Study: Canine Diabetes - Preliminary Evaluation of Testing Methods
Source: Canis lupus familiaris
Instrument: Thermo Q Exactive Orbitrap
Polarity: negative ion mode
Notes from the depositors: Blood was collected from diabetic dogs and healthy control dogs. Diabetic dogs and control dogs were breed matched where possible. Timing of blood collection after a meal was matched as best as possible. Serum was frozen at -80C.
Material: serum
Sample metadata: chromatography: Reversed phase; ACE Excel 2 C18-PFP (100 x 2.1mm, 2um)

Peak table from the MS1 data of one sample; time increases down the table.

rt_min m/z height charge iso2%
14.32 212.9107 1.5e5 - -
14.33 257.8447 7.5e4 - -
14.33 174.8870 1.8e5 - -
14.34 299.2590 2.7e5 1 -
14.35 116.9607 1.1e5 - -
14.35 745.5505 1.6e5 1 -
14.35 325.1841 4.4e5 - -
14.36 898.5788 7.4e4 - -
14.37 286.8410 7.3e4 - -
14.37 509.1240 1.1e5 - -
14.38 256.8462 3.2e5 - -
14.39 199.8508 1.4e5 - -
14.41 99.9254 3.0e5 - -
14.45 558.3331 1.7e5 - -
14.45 640.2922 3.8e5 1 14
14.45 637.3529 7.8e4 1 -
14.46 117.0600 8.2e4 - -
14.46 636.3495 2.2e5 - -
14.46 116.7957 7.8e4 - -
14.48 548.2966 1.7e5 1 -
14.48 580.2348 2.5e5 1 16
14.48 116.8933 1.1e5 - -
14.49 155.8656 1.2e5 - -
14.49 840.5739 7.9e4 - -
14.50 174.8635 1.1e5 - -
14.52 116.8948 1.4e5 - -
14.52 167.8366 9.7e4 - -
14.54 832.5993 2.0e5 - -
14.54 828.5753 1.8e5 - -
14.56 116.9617 1.3e5 - -
14.56 538.1272 7.5e4 - -
14.56 99.9254 3.2e5 - -
14.57 153.8685 2.0e5 - -
14.57 169.8340 1.4e5 - -
14.57 902.5223 1.2e5 1 -
14.58 117.0601 7.9e4 - -
14.58 116.7950 8.0e4 - -
14.59 826.5603 1.0e5 - -
14.59 116.7982 7.3e4 - -
14.59 92.0250 3.2e5 - -
14.59 138.0672 7.7e4 - -
14.62 91.0297 9.2e4 - -
14.62 704.3352 8.2e4 - -
14.62 740.2182 7.3e4 1 -
14.63 626.3224 8.0e4 - -
14.63 145.0519 4.1e5 - -
14.63 130.0411 3.8e5 1 5
14.63 163.0625 2.6e5 - -
14.63 122.0361 2.4e5 - -
14.63 203.9393 2.3e5 - -
14.63 157.0518 2.1e5 - -
14.63 132.0566 2.0e5 - -
14.63 134.0360 1.8e5 - -
14.63 148.0517 1.7e5 - -
14.63 205.9372 1.5e5 - -
14.63 118.0409 1.3e5 - -
14.63 123.0564 1.2e5 - -
14.63 186.0786 1.1e5 - -
14.63 149.0467 1.1e5 - -
14.63 159.0675 1.1e5 - -
14.63 171.0675 1.0e5 - -
14.63 194.9736 1.0e5 - -
14.63 147.0674 8.1e4 - -
14.63 150.0672 8.1e4 - -
14.63 172.0629 7.9e4 - -
14.63 191.0575 7.8e4 - -
14.63 175.0624 7.8e4 - -
14.64 196.0250 7.7e4 - -
14.64 560.3307 2.5e5 1 -
14.64 559.3372 2.2e5 - -
14.64 638.2981 1.1e5 1 -
14.65 716.2923 1.4e5 1 44
14.66 508.3354 2.6e5 - -
14.66 642.2962 2.2e5 1 -
14.66 213.0152 9.2e4 - -
14.66 708.2802 1.6e5 1 19
14.66 668.2886 7.6e4 - -
14.71 90.0094 9.2e4 - -
14.72 299.2591 1.3e5 1 -
14.73 116.9637 1.0e5 - -
14.74 464.3145 1.5e5 1 -
14.75 594.3778 1.4e5 1 8
14.75 92.0250 2.7e5 - -
14.77 92.0250 3.5e5 - -
14.77 102.9326 1.9e5 - -
14.77 90.0093 9.1e4 - -
14.78 92.0066 2.1e5 - -
14.79 117.0598 8.5e4 - -
14.80 116.7954 8.8e4 - -
14.80 159.0675 8.9e4 - -
14.82 165.0407 1.6e5 - -
14.82 240.0595 1.1e5 - -
14.82 852.5756 8.9e4 - -
14.82 223.0279 7.3e4 - -
14.82 902.5225 1.3e5 - -
14.82 89.0240 7.9e4 - -
14.83 802.5601 1.8e5 - -
14.84 831.5952 5.1e5 - -
14.84 345.1857 8.2e4 1 -
14.84 99.9254 3.3e5 - -
14.85 804.5754 2.2e5 - -
14.85 199.8508 1.4e5 - -
14.85 98.9389 2.3e5 - -
14.86 339.1996 1.4e5 - -
14.90 91.0298 1.2e5 - -
14.90 90.0094 1.0e5 - -
14.90 104.0252 9.7e4 - -
14.90 636.3935 8.4e4 - -
14.90 145.0518 3.5e5 1 -
14.90 131.0364 2.8e5 1 -
14.90 107.0250 1.2e5 - -
14.90 108.0202 9.2e4 - -
14.90 159.0675 8.8e4 - -
14.90 150.0671 7.9e4 - -
14.90 147.0674 7.3e4 - -
14.91 805.5789 1.1e5 - -
14.91 117.0605 7.5e4 - -
14.91 122.0360 2.2e5 - -
14.91 148.0516 1.5e5 - -
14.91 186.0785 8.3e4 - -
14.93 838.5975 1.1e5 - -
14.93 857.6071 9.4e4 - -
14.93 881.6106 1.0e5 - -
14.94 829.5787 9.3e4 - -
14.94 803.5640 9.6e4 - -
14.95 554.3825 7.8e4 - -
14.95 132.0566 1.7e5 1 -
14.96 297.2432 7.8e4 - -
14.96 90.0093 9.7e4 - -
14.97 138.0672 9.3e4 - -
15.00 197.8078 9.1e4 - -
15.00 903.5242 7.8e4 - -
15.01 195.8110 8.5e4 - -
15.02 104.0252 7.8e4 - -
15.03 90.0094 8.1e4 - -
15.06 117.0601 7.3e4 - -
15.06 107.0442 2.7e5 - -
15.06 138.0672 8.3e4 - -
15.06 175.0624 7.4e4 - -
15.06 171.0675 1.1e5 1 -
15.06 116.7951 7.9e4 - -
15.06 134.0724 7.6e4 - -
15.07 99.9254 3.3e5 - -
15.07 172.0628 8.5e4 - -
15.07 150.0671 7.8e4 - -
15.08 297.2432 7.3e4 1 -
15.09 509.1241 1.1e5 - -
15.09 271.2278 1.6e5 1 -
15.09 90.0093 9.5e4 - -
15.10 99.9254 3.3e5 - -
15.12 117.0607 8.0e4 - -
15.13 269.2121 8.7e4 1 -
15.14 99.9254 3.3e5 - -
15.15 147.0675 9.6e4 - -
15.15 186.0784 9.4e4 - -
15.15 110.0360 3.0e5 - -
15.15 90.0093 9.5e4 - -
15.15 104.0252 7.7e4 - -
15.15 112.9986 1.1e5 - -
15.18 116.8948 1.6e5 - -
15.19 147.0674 9.9e4 - -
15.19 175.0625 9.1e4 - -
15.21 90.0094 1.3e5 - -
15.21 116.9636 1.4e5 - -
15.22 99.9254 3.3e5 - -
15.23 582.3771 7.2e4 - -
15.24 92.0250 4.4e5 - -
15.24 90.0093 1.3e5 - -
15.24 104.0252 8.9e4 - -
15.28 92.0250 4.2e5 - -
15.28 117.0602 8.7e4 - -
15.29 90.0093 9.3e4 - -
15.31 116.7952 8.7e4 - -
15.32 90.0093 9.2e4 - -
15.33 301.2172 4.2e5 1 -
15.33 109.0406 5.9e5 1 -
15.33 145.0518 5.0e5 1 -
15.33 131.0363 4.7e5 - -
15.33 130.0410 4.4e5 1 -
15.33 120.0566 3.5e5 1 -
15.33 122.0360 2.9e5 - -
15.33 136.0515 2.8e5 - -
15.33 163.0625 2.5e5 - -
15.33 132.0566 2.4e5 - -
15.33 124.0516 2.2e5 - -
15.33 118.0409 2.0e5 - -
15.33 134.0359 1.8e5 - -
15.33 148.0516 1.7e5 - -
15.33 121.0520 1.7e5 - -
15.33 159.0675 1.4e5 - -
15.33 108.0202 1.3e5 - -
15.33 171.0675 1.3e5 - -
15.33 149.0466 1.1e5 - -
15.33 123.0564 1.1e5 - -
15.33 147.0675 1.1e5 - -
15.33 186.0784 1.1e5 - -
15.33 175.0625 9.2e4 - -
15.33 134.0725 8.9e4 - -
15.33 191.0574 7.5e4 - -
15.33 162.0673 7.2e4 - -
15.37 92.0250 5.1e5 - -
15.37 91.0297 1.4e5 - -
15.39 90.0093 9.1e4 - -
15.39 99.9254 3.3e5 - -
15.41 117.0604 8.6e4 - -
15.42 116.7950 9.0e4 - -
15.43 102.9328 1.6e5 - -
15.43 116.9634 1.5e5 1 -
15.43 112.9987 9.2e4 - -
15.44 220.1467 1.1e5 1 -
15.45 90.0093 1.4e5 - -
15.45 104.0252 1.2e5 - -
15.49 116.7949 8.1e4 - -
15.49 117.0604 8.5e4 - -
15.51 116.9616 1.7e5 - -
15.54 148.0516 1.7e5 - -
15.54 171.0674 1.6e5 - -
15.54 107.0250 1.5e5 - -
15.54 186.0784 1.2e5 - -
15.54 147.0674 1.1e5 - -
15.54 172.0628 9.5e4 - -
15.54 184.0628 8.9e4 - -
15.54 144.0566 7.5e4 - -
15.54 136.0515 2.7e5 1 -
15.54 108.0202 1.4e5 - -
15.54 104.0252 1.2e5 - -
15.55 117.0604 7.3e4 - -
15.55 205.9661 1.8e5 - -
15.55 134.0724 1.0e5 - -
15.55 138.0671 1.0e5 - -
15.55 175.0624 1.0e5 - -
15.55 142.0409 9.6e4 - -
15.55 164.0465 8.1e4 - -
15.56 90.0093 1.5e5 - -
15.57 157.0518 2.3e5 - -
15.57 159.0675 1.3e5 - -
15.57 150.0671 1.0e5 - -
15.57 155.0363 7.3e4 - -
15.58 92.0250 3.9e5 - -
15.59 158.0471 7.5e4 - -
15.60 92.0250 3.6e5 - -
15.60 99.9254 3.5e5 - -
15.63 167.8366 1.9e5 - -
15.65 217.8537 3.4e5 - -
15.66 107.0441 1.8e5 - -
15.66 174.8634 1.4e5 - -
15.66 223.0278 8.0e4 - -
15.67 240.0594 1.1e5 - -
15.67 313.0783 3.1e5 1 16
15.67 581.1404 9.0e4 - -
15.67 118.9326 4.1e5 - -
15.69 99.9254 3.5e5 - -
15.70 214.8592 1.7e5 - -
15.70 186.0784 7.2e4 - -
15.70 153.8685 2.7e5 - -
15.71 155.8656 1.9e5 - -
15.71 80.9744 9.2e4 - -
15.72 112.9986 1.0e5 - -
15.72 117.0604 8.4e4 - -
15.73 194.9057 3.0e5 - -
15.73 185.9159 1.1e5 - -
15.74 286.8409 1.1e5 1 -
15.76 99.9254 3.5e5 - -
15.76 162.9310 2.9e5 - -
15.76 118.9233 1.1e5 - -
15.77 109.0406 4.5e5 - -
15.77 163.0625 2.2e5 - -
15.77 120.0566 2.2e5 - -
15.77 157.0518 2.1e5 - -
15.77 122.0360 2.0e5 - -
15.77 136.0515 2.0e5 - -
15.77 132.0567 1.8e5 - -
15.77 205.9662 1.8e5 - -
15.77 124.0516 1.6e5 - -
15.77 148.0517 1.3e5 - -
15.77 171.0675 1.1e5 - -
15.77 91.0298 1.1e5 - -
15.77 107.0250 1.1e5 - -
15.77 159.0675 1.1e5 - -
15.77 90.0094 1.0e5 - -
15.77 186.0784 1.0e5 - -
15.77 149.0467 9.9e4 - -
15.77 104.0251 9.1e4 - -
15.77 147.0675 8.0e4 - -
15.77 138.0671 7.7e4 - -
15.77 172.0629 7.6e4 - -
15.80 169.8340 2.6e5 - -
15.80 117.0607 7.5e4 - -
15.81 256.8462 5.3e5 - -
15.81 112.9986 9.3e4 - -
15.82 171.8314 1.3e5 - -
15.83 102.9325 2.1e5 - -
15.84 137.8918 3.2e5 - -
15.84 138.8904 1.6e5 - -
15.84 132.9002 4.5e5 - -
15.87 99.9254 3.5e5 - -
15.87 116.7954 7.1e4 - -
15.88 212.9107 1.4e5 - -
15.88 257.8455 1.2e5 - -
15.90 218.8532 4.9e5 - -
15.90 90.0093 1.2e5 - -
15.92 171.0675 1.3e5 - -
15.92 159.0675 1.2e5 - -
15.92 150.0671 7.6e4 - -
15.92 147.0674 9.1e4 - -
15.92 104.0251 9.0e4 - -
15.93 90.0093 1.1e5 - -
15.93 99.9254 3.6e5 - -
15.93 91.0298 1.2e5 - -
15.94 117.0602 1.0e5 - -
15.94 112.9986 9.7e4 - -
15.94 175.0624 8.2e4 - -
15.94 134.0725 7.9e4 - -
15.95 252.9032 1.1e5 - -
15.96 90.0093 1.2e5 - -
15.96 116.7951 8.2e4 - -
15.97 116.8955 1.7e5 1 -
15.98 403.1579 1.7e5 1 -
15.98 451.1636 1.6e5 1 41
15.98 371.2200 2.0e5 1 -
15.99 90.0093 9.9e4 - -
15.99 99.9253 3.4e5 - -
15.99 117.0613 8.2e4 - -
16.00 123.9019 1.7e5 - -
16.00 159.0675 1.1e5 - -
16.00 107.0250 1.1e5 - -
16.00 171.0675 1.1e5 - -
16.01 145.0518 4.3e5 1 -
16.01 131.0364 3.7e5 1 11
16.01 163.0625 2.2e5 - -
16.01 122.0360 2.1e5 - -
16.01 132.0567 2.0e5 - -
16.01 148.0516 1.4e5 - -
16.01 108.0202 1.2e5 - -
16.01 186.0784 1.0e5 - -
16.01 147.0674 9.2e4 - -
16.01 134.0724 9.1e4 - -
16.01 172.0628 8.4e4 - -
16.01 175.0624 7.8e4 - -
16.01 138.0671 7.3e4 - -
16.01 90.0093 1.3e5 - -
16.02 220.8489 1.6e5 - -
16.03 104.0252 1.0e5 - -
16.04 99.9254 3.2e5 - -
16.08 117.0603 8.9e4 - -
16.09 116.7951 9.8e4 - -
16.11 112.9988 8.4e4 - -
16.11 90.0093 8.1e4 - -
16.12 329.2488 9.0e4 1 -
16.13 159.0675 9.8e4 - -
16.14 92.0250 5.1e5 1 -
16.16 138.0672 9.2e4 - -
16.16 109.0406 5.8e5 1 -
16.16 145.0519 5.7e5 1 -
16.16 107.0361 5.5e5 - -
16.16 130.0410 5.1e5 1 4
16.16 131.0363 5.1e5 1 9
16.16 116.0255 4.3e5 1 -
16.16 120.0566 3.2e5 - -
16.16 136.0515 3.0e5 - -
16.16 122.0360 2.8e5 - -
16.16 110.0360 2.6e5 - -
16.16 132.0567 2.6e5 1 -
16.16 157.0518 2.5e5 - -
16.16 163.0625 2.3e5 1 -
16.16 117.0204 2.1e5 - -
16.16 134.0360 2.0e5 - -
16.16 118.0409 2.0e5 - -
16.16 148.0516 1.9e5 - -
16.16 124.0516 1.9e5 - -
16.16 133.0520 1.8e5 - -
16.16 147.0674 1.5e5 - -
16.16 171.0675 1.5e5 - -
16.16 159.0675 1.5e5 - -
16.16 121.0520 1.5e5 - -
16.16 108.0202 1.4e5 - -
16.16 186.0784 1.4e5 - -
16.16 107.0250 1.3e5 - -
16.16 149.0467 1.2e5 - -
16.16 104.0252 1.2e5 - -
16.16 143.0364 1.2e5 - -
16.16 134.0724 1.1e5 - -
16.16 125.9000 1.1e5 - -
16.16 123.0564 1.0e5 - -
16.16 150.0672 9.2e4 - -
16.16 155.0364 9.2e4 - -
16.16 172.0629 9.1e4 - -
16.16 175.0624 8.5e4 - -
16.16 105.0455 8.5e4 - -
16.16 184.0628 7.9e4 - -
16.16 191.0573 7.8e4 - -
16.16 119.0248 7.7e4 - -
16.16 202.0734 7.7e4 - -
16.16 120.0203 7.6e4 - -
16.16 144.0566 7.3e4 - -
16.16 198.0783 7.2e4 - -
16.17 90.0093 1.7e5 - -
16.17 95.0248 8.5e4 - -
16.19 91.0298 1.4e5 - -
16.19 90.0093 1.1e5 - -
